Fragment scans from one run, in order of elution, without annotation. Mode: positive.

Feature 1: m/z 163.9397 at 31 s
58.992 (7), 93.066 (12), 100.929 (6), 102.047 (7), 102.996 (6), 103.021 (6), 103.053 (57), 104.056 (7), 113.964 (7), 118.064 (6), 118.940 (8), 119.073 (16), 120.080 (100), 128.961 (6)

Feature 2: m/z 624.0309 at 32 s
393.969 (3), 413.975 (2), 455.985 (3), 475.992 (3), 477.988 (5), 540.004 (12), 558.015 (4), 622.028 (100), 624.032 (2)

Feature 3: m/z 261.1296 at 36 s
86.896 (9), 105.070 (12), 114.980 (10), 139.087 (9), 139.965 (10), 149.027 (10), 162.069 (11), 188.974 (10), 189.163 (12), 190.030 (11), 197.121 (14), 201.976 (10), 231.858 (11), 261.129 (100)

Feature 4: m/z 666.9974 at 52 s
122.071 (10), 135.028 (11), 136.061 (18), 152.055 (11), 156.993 (8), 183.153 (9), 455.985 (12), 540.004 (15), 557.664 (8), 567.267 (8), 602.020 (12), 622.028 (100), 622.909 (8), 623.030 (17)

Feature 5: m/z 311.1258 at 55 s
114.090 (8), 152.037 (24), 159.060 (13), 170.049 (38), 176.973 (8), 186.021 (9), 188.056 (14), 198.042 (100), 198.090 (10), 199.049 (9), 206.065 (8), 216.053 (67), 217.058 (7), 234.063 (20)

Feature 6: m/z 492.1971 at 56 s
170.047 (12), 172.044 (83), 190.054 (100), 208.065 (38), 265.121 (31), 266.030 (41), 283.131 (54), 284.039 (50), 285.127 (75), 301.144 (18), 302.051 (27), 303.139 (70), 379.115 (49), 397.123 (22)

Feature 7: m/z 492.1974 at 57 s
172.043 (100), 190.053 (93), 208.066 (46), 265.121 (28), 266.029 (31), 283.131 (67), 284.041 (47), 285.126 (78), 286.130 (17), 301.143 (15), 302.051 (39), 303.138 (62), 379.114 (40), 397.125 (20)

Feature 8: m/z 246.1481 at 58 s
96.079 (10), 114.090 (28), 133.065 (21), 136.072 (100), 142.069 (31), 151.074 (81), 152.037 (76), 152.077 (6), 160.080 (51), 170.048 (92), 188.058 (31), 192.196 (7), 199.111 (11), 206.069 (15)

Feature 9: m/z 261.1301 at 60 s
113.911 (7), 136.070 (6), 136.990 (6), 141.004 (8), 146.117 (11), 150.049 (11), 159.059 (8), 180.997 (6), 182.063 (7), 183.074 (6), 203.006 (6), 212.042 (8), 259.130 (9), 261.130 (100)

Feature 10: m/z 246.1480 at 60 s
114.091 (16), 133.065 (23), 136.072 (93), 142.069 (31), 151.074 (100), 152.037 (66), 153.037 (9), 154.081 (7), 160.080 (35), 170.048 (93), 171.052 (8), 188.057 (43), 199.115 (16), 206.071 (13)

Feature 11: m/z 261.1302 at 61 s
114.093 (9), 139.009 (8), 140.999 (10), 142.042 (7), 146.117 (13), 159.060 (7), 168.007 (7), 183.075 (15), 186.019 (14), 187.028 (7), 188.044 (8), 215.066 (8), 215.093 (7), 261.130 (100)

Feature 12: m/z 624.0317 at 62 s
393.970 (3), 413.975 (2), 415.971 (2), 455.985 (3), 475.992 (3), 477.987 (5), 540.004 (13), 558.015 (4), 622.028 (100), 624.031 (2)

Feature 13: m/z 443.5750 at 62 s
170.023 (30), 214.015 (63), 215.027 (31), 232.026 (40), 233.041 (30), 251.063 (31), 281.092 (66), 282.093 (45), 283.096 (46), 285.089 (37), 299.103 (55), 300.108 (100), 301.109 (52), 328.104 (31)

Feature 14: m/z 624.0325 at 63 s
393.969 (3), 413.976 (2), 455.986 (3), 475.993 (4), 477.988 (5), 540.006 (13), 558.015 (4), 622.029 (100), 624.031 (3)

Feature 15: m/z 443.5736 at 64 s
170.024 (67), 188.036 (24), 214.014 (56), 215.029 (32), 232.028 (35), 233.042 (28), 251.054 (32), 268.945 (27), 282.099 (52), 283.096 (100), 299.102 (52), 300.109 (80), 301.105 (51), 328.111 (26)

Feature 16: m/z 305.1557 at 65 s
114.091 (16), 133.065 (23), 142.069 (47), 151.075 (100), 152.038 (21), 152.079 (6), 153.071 (11), 160.079 (33), 170.047 (43), 171.051 (6), 188.057 (16), 190.108 (9), 199.114 (57), 305.156 (54)

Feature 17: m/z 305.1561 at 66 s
114.090 (17), 133.064 (32), 142.070 (40), 151.075 (100), 152.037 (22), 152.076 (15), 153.070 (12), 160.079 (35), 170.047 (40), 171.053 (7), 188.058 (16), 199.112 (47), 283.132 (7), 305.155 (74)

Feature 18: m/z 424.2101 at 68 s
152.037 (4), 170.047 (8), 188.059 (4), 198.043 (100), 199.045 (8), 216.054 (81), 217.057 (7), 234.064 (18), 235.064 (2), 311.128 (22), 312.128 (4), 329.136 (5)

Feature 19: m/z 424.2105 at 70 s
152.037 (9), 170.047 (5), 188.059 (5), 198.043 (100), 199.046 (8), 216.054 (68), 217.056 (5), 218.055 (3), 234.064 (25), 235.065 (2), 311.127 (18), 312.128 (4), 329.133 (5)

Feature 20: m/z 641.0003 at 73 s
133.061 (14), 152.056 (22), 197.993 (12), 255.765 (12), 263.959 (12), 331.391 (14), 341.240 (13), 379.048 (11), 448.513 (15), 455.143 (11), 455.974 (13), 582.012 (13), 602.020 (100), 602.140 (11)

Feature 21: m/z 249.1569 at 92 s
103.075 (10), 115.958 (19), 127.094 (14), 131.082 (11), 133.973 (10), 136.072 (100), 139.002 (10), 146.928 (11), 160.990 (10), 165.913 (11), 184.090 (10), 188.112 (10), 198.110 (16), 206.007 (10)

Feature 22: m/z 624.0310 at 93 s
393.969 (3), 415.970 (2), 455.986 (2), 475.991 (3), 477.988 (5), 540.004 (12), 541.007 (2), 558.014 (4), 622.029 (100), 624.031 (2)

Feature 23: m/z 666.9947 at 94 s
101.139 (10), 223.104 (11), 316.979 (12), 325.207 (11), 369.217 (11), 540.007 (13), 558.010 (17), 602.019 (12), 615.593 (11), 622.023 (100), 623.026 (18), 631.057 (10), 648.994 (11), 655.940 (10)

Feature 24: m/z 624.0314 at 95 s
393.969 (3), 413.976 (2), 455.985 (3), 475.991 (4), 477.988 (5), 540.005 (11), 558.015 (4), 622.029 (100), 624.032 (2)

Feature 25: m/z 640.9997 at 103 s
166.010 (12), 172.120 (12), 248.989 (22), 268.929 (12), 354.988 (14), 396.034 (13), 458.107 (12), 477.991 (12), 498.076 (14), 502.097 (13), 540.004 (17), 582.014 (18), 602.017 (100), 603.017 (20)

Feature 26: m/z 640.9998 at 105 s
190.974 (13), 199.122 (11), 228.997 (11), 314.207 (12), 328.221 (12), 330.997 (13), 331.210 (16), 476.966 (13), 492.043 (16), 523.760 (11), 582.022 (24), 602.019 (100), 602.354 (12), 603.020 (31)

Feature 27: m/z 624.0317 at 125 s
393.970 (3), 455.985 (2), 475.991 (3), 477.988 (5), 540.004 (11), 558.014 (4), 622.029 (100), 624.033 (2)

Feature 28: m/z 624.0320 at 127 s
393.969 (3), 455.985 (3), 475.992 (3), 477.987 (5), 540.004 (11), 558.015 (4), 622.028 (100), 624.032 (2)

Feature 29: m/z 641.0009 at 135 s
110.032 (17), 152.063 (16), 269.053 (16), 276.135 (21), 286.988 (16), 289.986 (17), 436.097 (17), 453.977 (20), 518.004 (27), 544.756 (23), 582.027 (23), 602.020 (100), 603.013 (20), 622.016 (25)

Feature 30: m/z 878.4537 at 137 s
159.074 (12), 187.145 (12), 201.120 (12), 234.206 (15), 255.116 (11), 258.113 (14), 284.121 (15), 399.717 (12), 454.197 (12), 589.321 (13), 598.428 (12), 622.028 (18), 698.003 (12), 878.461 (100)

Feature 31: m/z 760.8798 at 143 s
130.048 (23), 169.097 (56), 213.086 (35), 240.134 (68), 241.082 (25), 259.089 (22), 342.129 (100), 360.141 (23), 408.221 (22), 413.164 (60), 431.175 (24), 444.243 (32), 541.297 (31), 612.330 (38)

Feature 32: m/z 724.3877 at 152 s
141.100 (15), 157.133 (100), 185.127 (31), 243.107 (19), 271.177 (16), 285.158 (31), 286.159 (15), 292.098 (14), 328.195 (18), 356.198 (18), 469.274 (16), 622.027 (16), 706.370 (34), 724.385 (32)

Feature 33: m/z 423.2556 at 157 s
129.101 (45), 130.084 (51), 147.110 (64), 157.134 (25), 173.127 (100), 181.080 (24), 185.126 (37), 187.106 (21), 201.122 (86), 256.168 (26), 260.190 (52), 272.159 (80), 331.230 (21), 343.195 (26)

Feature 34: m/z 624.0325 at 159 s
331.953 (2), 393.970 (4), 413.975 (2), 455.984 (3), 475.992 (3), 477.987 (6), 540.004 (12), 558.014 (5), 622.028 (100), 624.032 (3)

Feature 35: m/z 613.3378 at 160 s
120.080 (9), 129.101 (13), 157.102 (6), 183.061 (10), 227.101 (7), 309.146 (7), 312.152 (6), 313.161 (7), 341.187 (7), 344.181 (7), 365.107 (7), 387.194 (14), 414.221 (6), 613.338 (100)

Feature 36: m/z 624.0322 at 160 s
331.952 (2), 393.969 (3), 413.975 (2), 455.986 (2), 475.991 (3), 477.987 (5), 540.004 (11), 558.015 (4), 622.028 (100), 624.032 (2)

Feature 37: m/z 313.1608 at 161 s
103.051 (18), 105.065 (14), 110.068 (16), 120.079 (52), 123.040 (16), 133.064 (47), 165.052 (17), 181.082 (100), 183.061 (58), 195.096 (18), 225.998 (12), 256.120 (11), 283.111 (12), 313.160 (22)

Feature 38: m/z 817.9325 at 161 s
169.094 (24), 211.143 (50), 213.083 (28), 241.081 (25), 282.180 (25), 342.128 (100), 360.142 (47), 383.231 (22), 413.163 (54), 414.167 (41), 431.171 (43), 444.242 (39), 612.334 (33), 613.333 (21)

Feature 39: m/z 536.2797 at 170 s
104.052 (27), 120.079 (84), 129.102 (34), 158.093 (22), 206.099 (52), 209.118 (27), 230.146 (29), 233.163 (34), 248.160 (49), 251.119 (100), 252.125 (27), 279.114 (31), 446.258 (52), 447.266 (24)

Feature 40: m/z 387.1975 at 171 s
123.040 (14), 123.080 (16), 124.051 (12), 137.055 (15), 139.004 (14), 155.072 (15), 179.101 (19), 181.082 (23), 183.063 (56), 195.101 (26), 197.112 (16), 255.118 (100), 255.159 (27), 256.120 (14)

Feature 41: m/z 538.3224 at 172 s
102.065 (46), 115.072 (23), 117.090 (25), 120.078 (41), 124.081 (46), 133.084 (100), 134.086 (27), 144.076 (38), 146.093 (46), 175.098 (23), 177.111 (32), 251.119 (43), 267.153 (27), 293.135 (37)

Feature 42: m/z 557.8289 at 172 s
102.067 (57), 120.082 (29), 124.077 (79), 129.104 (27), 133.085 (77), 144.076 (35), 146.092 (27), 155.096 (44), 177.031 (33), 177.112 (100), 184.073 (30), 196.108 (28), 261.154 (28), 369.186 (35)

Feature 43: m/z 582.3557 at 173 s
89.061 (22), 102.067 (33), 124.082 (34), 133.086 (100), 146.095 (35), 155.098 (59), 177.114 (73), 178.114 (22), 183.059 (21), 197.134 (22), 215.137 (27), 261.157 (30), 309.167 (22), 343.178 (21)

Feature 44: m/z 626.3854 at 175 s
124.082 (10), 133.087 (25), 144.078 (5), 155.102 (10), 166.091 (7), 177.115 (11), 221.140 (5), 477.997 (8), 541.016 (16), 542.017 (6), 559.026 (7), 622.034 (9), 623.039 (100), 624.041 (35)

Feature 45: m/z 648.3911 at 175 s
102.068 (15), 124.081 (16), 133.087 (100), 144.078 (16), 146.095 (20), 155.101 (12), 166.092 (11), 168.110 (7), 177.114 (47), 188.106 (12), 221.141 (9), 251.126 (7), 255.121 (9), 645.870 (8)

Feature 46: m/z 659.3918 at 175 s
102.067 (14), 124.082 (17), 131.074 (11), 133.088 (100), 144.078 (41), 153.085 (12), 155.103 (14), 166.094 (16), 168.106 (12), 175.099 (22), 177.113 (83), 221.141 (23), 265.166 (15), 656.351 (15)

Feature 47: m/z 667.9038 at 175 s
102.069 (25), 113.062 (12), 124.083 (25), 131.073 (14), 133.088 (100), 134.092 (14), 144.079 (67), 146.095 (30), 155.101 (47), 166.090 (50), 177.114 (91), 178.116 (21), 188.103 (33), 221.143 (17)

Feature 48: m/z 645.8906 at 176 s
110.071 (18), 124.080 (33), 133.087 (100), 144.078 (54), 146.095 (19), 177.115 (62), 187.077 (18), 193.090 (20), 221.141 (19), 261.166 (23), 319.122 (14), 351.255 (14), 369.234 (16), 644.024 (15)

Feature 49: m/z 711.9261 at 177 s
102.067 (40), 124.080 (22), 133.086 (100), 144.077 (35), 146.093 (19), 155.103 (16), 166.089 (39), 177.112 (60), 188.104 (18), 219.128 (13), 221.141 (14), 240.098 (13), 265.168 (12), 287.150 (18)

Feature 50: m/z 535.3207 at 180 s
102.067 (38), 117.090 (15), 124.080 (18), 133.085 (100), 139.050 (12), 144.076 (18), 146.093 (22), 155.099 (17), 160.044 (13), 166.088 (21), 177.110 (70), 178.113 (18), 221.136 (12), 295.150 (11)

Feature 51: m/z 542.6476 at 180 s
102.067 (60), 124.081 (37), 129.097 (32), 133.086 (100), 144.076 (66), 146.093 (36), 155.098 (31), 166.088 (45), 168.111 (27), 177.111 (62), 221.137 (30), 271.128 (24), 325.160 (23), 526.290 (45)

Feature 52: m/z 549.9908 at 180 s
102.066 (35), 111.072 (7), 124.080 (22), 133.085 (100), 144.076 (18), 146.094 (22), 155.100 (16), 166.088 (12), 168.104 (10), 177.112 (26), 182.055 (7), 196.081 (12), 210.117 (7), 237.108 (6)

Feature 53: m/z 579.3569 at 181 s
102.069 (55), 124.082 (35), 131.071 (12), 133.087 (100), 134.090 (10), 143.068 (9), 144.077 (23), 146.096 (21), 155.100 (17), 166.093 (8), 175.095 (10), 177.115 (53), 178.116 (10), 221.142 (15)

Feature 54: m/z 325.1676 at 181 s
139.076 (22), 164.060 (18), 181.085 (39), 183.064 (67), 187.013 (18), 188.023 (18), 193.087 (100), 194.093 (28), 233.123 (20), 249.120 (22), 257.025 (20), 295.119 (27), 307.155 (26), 325.166 (37)

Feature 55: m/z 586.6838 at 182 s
102.070 (30), 124.083 (37), 133.088 (100), 144.077 (30), 155.101 (28), 166.093 (39), 168.108 (13), 175.099 (18), 177.116 (65), 188.104 (18), 255.123 (13), 319.123 (21), 463.267 (14), 481.270 (17)

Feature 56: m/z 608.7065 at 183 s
102.067 (30), 124.081 (36), 133.087 (100), 146.096 (33), 155.099 (20), 168.048 (15), 177.116 (27), 199.096 (15), 221.145 (36), 237.048 (18), 276.084 (15), 304.122 (15), 309.172 (38), 321.169 (15)

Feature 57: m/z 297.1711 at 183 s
105.072 (21), 111.045 (17), 133.066 (100), 134.066 (16), 165.093 (19), 177.166 (17), 179.999 (25), 180.029 (21), 183.064 (35), 207.994 (53), 208.995 (24), 238.007 (88), 239.998 (30), 256.021 (18)

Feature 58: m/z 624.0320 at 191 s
393.968 (3), 413.975 (2), 455.986 (2), 475.992 (4), 477.988 (5), 540.004 (11), 558.014 (4), 622.028 (100), 624.032 (3)

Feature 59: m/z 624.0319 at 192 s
331.953 (2), 393.969 (3), 413.975 (2), 415.971 (2), 455.985 (3), 475.992 (4), 477.988 (6), 540.005 (12), 541.006 (2), 558.014 (5), 622.028 (100), 624.031 (3)

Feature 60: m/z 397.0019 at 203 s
115.961 (17), 123.042 (9), 143.062 (12), 168.059 (11), 169.061 (19), 204.031 (100), 205.035 (18), 206.029 (18), 220.025 (92), 221.027 (11), 222.021 (16), 223.099 (10), 267.992 (12), 269.989 (13)

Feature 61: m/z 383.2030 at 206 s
111.927 (18), 133.064 (88), 145.033 (26), 181.081 (19), 189.021 (58), 190.023 (39), 191.024 (22), 207.031 (86), 208.035 (28), 225.042 (100), 226.046 (30), 227.041 (22), 243.050 (31), 251.122 (38)

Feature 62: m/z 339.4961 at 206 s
105.071 (21), 107.087 (12), 133.063 (65), 145.030 (31), 151.076 (53), 161.996 (12), 180.005 (13), 189.020 (100), 207.031 (100), 208.034 (23), 225.043 (65), 226.046 (21), 243.052 (70), 244.055 (12)

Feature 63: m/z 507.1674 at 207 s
105.068 (9), 133.064 (100), 189.020 (83), 207.032 (78), 208.035 (18), 225.041 (63), 226.046 (10), 243.053 (41), 282.070 (16), 283.072 (10), 339.088 (19), 354.053 (10), 357.100 (14), 375.111 (34)

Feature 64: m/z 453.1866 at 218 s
97.066 (8), 112.988 (7), 123.078 (10), 160.059 (7), 161.991 (8), 180.991 (7), 181.079 (9), 194.108 (7), 219.173 (7), 226.041 (8), 253.119 (7), 263.168 (11), 380.272 (8), 453.184 (100)

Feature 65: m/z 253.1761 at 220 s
98.908 (9), 98.983 (8), 99.029 (8), 115.962 (14), 123.077 (16), 125.088 (9), 134.081 (10), 142.078 (8), 152.945 (11), 161.998 (9), 163.114 (10), 167.080 (9), 183.062 (9), 253.177 (100)

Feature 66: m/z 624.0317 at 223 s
393.969 (3), 415.971 (2), 455.985 (2), 475.993 (3), 477.987 (5), 540.004 (11), 558.015 (4), 622.028 (100), 624.031 (2)

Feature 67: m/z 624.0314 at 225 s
393.969 (4), 455.985 (3), 475.992 (3), 477.987 (5), 540.004 (13), 558.015 (4), 622.028 (100), 624.032 (3)

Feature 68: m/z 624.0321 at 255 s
331.952 (2), 393.969 (3), 415.972 (2), 455.986 (3), 475.991 (3), 477.988 (6), 540.004 (13), 558.015 (4), 622.028 (100), 624.032 (3)

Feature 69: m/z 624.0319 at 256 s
393.970 (4), 413.975 (2), 415.971 (2), 455.986 (3), 475.993 (3), 477.987 (6), 540.005 (13), 541.007 (2), 558.015 (5), 622.029 (100), 624.032 (3)

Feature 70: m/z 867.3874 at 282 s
226.122 (7), 266.029 (6), 269.141 (7), 328.074 (6), 433.983 (6), 437.191 (100), 438.194 (37), 444.175 (6), 453.186 (35), 454.189 (9), 510.960 (6), 566.619 (6), 649.105 (7), 696.213 (6)

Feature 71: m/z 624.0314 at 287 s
331.953 (2), 393.969 (4), 413.974 (2), 455.985 (3), 475.991 (3), 477.988 (5), 540.004 (12), 558.014 (4), 622.029 (100), 624.031 (2)

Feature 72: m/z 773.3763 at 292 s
175.014 (10), 231.076 (10), 275.068 (6), 331.129 (100), 332.132 (19), 333.134 (3), 387.192 (69), 388.196 (16), 389.200 (3), 409.176 (3)

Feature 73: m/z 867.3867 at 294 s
129.101 (4), 184.071 (10), 207.070 (3), 370.693 (3), 437.192 (65), 438.194 (23), 439.194 (5), 445.999 (3), 453.169 (100), 454.173 (34), 455.163 (19), 456.170 (4), 598.492 (4), 662.600 (5)

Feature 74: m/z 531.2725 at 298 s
107.085 (4), 111.043 (2), 117.069 (2), 118.085 (2), 119.085 (100), 120.088 (11), 129.054 (3), 133.064 (18), 135.080 (9), 263.126 (11)

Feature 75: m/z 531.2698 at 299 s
107.084 (4), 111.044 (4), 115.052 (3), 118.084 (14), 119.084 (100), 120.089 (8), 133.063 (14), 135.078 (15), 145.098 (3), 157.099 (3), 220.123 (3), 263.123 (10), 264.129 (3), 281.133 (3)

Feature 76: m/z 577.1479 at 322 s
104.103 (59), 105.110 (35), 112.989 (34), 181.027 (32), 184.074 (100), 240.102 (33), 257.048 (35), 267.141 (32), 276.147 (33), 314.269 (64), 359.177 (40), 417.162 (38), 447.184 (37), 457.226 (52)

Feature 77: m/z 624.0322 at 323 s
393.969 (3), 413.976 (2), 415.971 (2), 455.986 (2), 475.992 (3), 477.988 (5), 540.005 (12), 558.016 (4), 622.028 (100), 624.031 (2)

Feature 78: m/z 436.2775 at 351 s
163.012 (8), 189.030 (8), 192.950 (9), 215.059 (8), 282.273 (9), 294.172 (9), 316.135 (8), 321.202 (8), 344.923 (10), 373.162 (9), 393.116 (13), 393.174 (100), 394.175 (37), 409.272 (8)

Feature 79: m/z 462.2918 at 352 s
98.984 (6), 107.083 (5), 119.081 (7), 155.007 (17), 177.163 (5), 180.170 (5), 290.280 (100), 291.284 (36), 308.290 (45), 309.293 (11), 388.256 (17), 389.257 (7), 444.281 (13), 462.290 (24)

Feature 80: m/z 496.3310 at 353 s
104.104 (22), 124.997 (9), 166.059 (4), 184.071 (100), 185.072 (7), 258.104 (3), 313.266 (6), 478.318 (5), 496.329 (22)

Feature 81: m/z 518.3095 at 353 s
104.104 (29), 105.106 (2), 146.978 (21), 184.069 (11), 313.266 (20), 314.270 (7), 415.212 (3), 459.238 (100), 460.241 (21), 461.242 (5), 478.318 (4), 479.318 (3), 518.310 (19)

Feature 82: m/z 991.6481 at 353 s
104.104 (10), 184.069 (19), 478.318 (5), 496.330 (100), 497.332 (26), 498.333 (4), 991.650 (16)

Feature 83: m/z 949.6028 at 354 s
104.104 (14), 184.068 (26), 478.315 (6), 479.320 (3), 496.328 (100), 497.331 (26), 498.336 (5)

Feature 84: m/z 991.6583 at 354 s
104.105 (24), 184.071 (39), 185.073 (3), 478.321 (11), 479.323 (3), 496.334 (100), 497.062 (3), 497.335 (57), 498.337 (7), 510.346 (3), 599.428 (2), 991.657 (26)

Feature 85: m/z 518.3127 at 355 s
104.105 (29), 146.979 (21), 162.943 (2), 184.070 (5), 313.267 (20), 314.271 (5), 415.215 (3), 459.240 (100), 460.243 (20), 461.244 (3), 478.320 (4), 518.313 (14)

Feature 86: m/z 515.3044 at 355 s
104.104 (40), 146.979 (18), 162.943 (5), 180.956 (4), 184.070 (6), 313.268 (29), 415.211 (3), 449.192 (4), 459.240 (100), 460.242 (11), 478.319 (11), 479.324 (3), 485.769 (4), 515.305 (3)

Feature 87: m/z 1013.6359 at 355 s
104.104 (39), 184.069 (3), 459.240 (36), 460.242 (8), 496.330 (8), 510.344 (3), 515.305 (5), 518.312 (100), 519.315 (28), 520.320 (4), 762.963 (4), 763.465 (6), 763.971 (3), 1013.635 (12)

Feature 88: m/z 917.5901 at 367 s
216.062 (6), 266.282 (11), 284.291 (9), 308.291 (5), 339.286 (85), 340.288 (19), 419.250 (6), 420.283 (7), 438.294 (52), 439.297 (13), 462.292 (23), 480.304 (100), 481.307 (18), 482.354 (9)

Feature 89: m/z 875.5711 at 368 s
155.007 (5), 266.279 (33), 267.282 (7), 284.289 (16), 285.291 (4), 364.253 (4), 395.247 (2), 420.277 (19), 421.281 (4), 438.289 (100), 439.291 (24), 440.294 (4)

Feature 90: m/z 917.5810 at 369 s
216.058 (5), 266.278 (16), 284.288 (9), 308.288 (7), 339.283 (100), 340.286 (23), 419.245 (9), 420.278 (8), 438.289 (60), 439.290 (13), 462.288 (26), 463.290 (5), 480.299 (83), 481.302 (21)

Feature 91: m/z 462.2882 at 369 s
120.963 (9), 145.992 (7), 176.988 (39), 184.071 (6), 195.001 (6), 266.275 (6), 284.291 (6), 291.287 (8), 399.223 (16), 400.220 (8), 417.228 (100), 418.232 (37), 419.232 (15), 460.271 (5)

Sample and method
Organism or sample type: Homo sapiens
Mass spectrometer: maXis
Method: organic extract, maXis
Material: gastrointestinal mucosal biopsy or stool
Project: Human dataset
MassIVE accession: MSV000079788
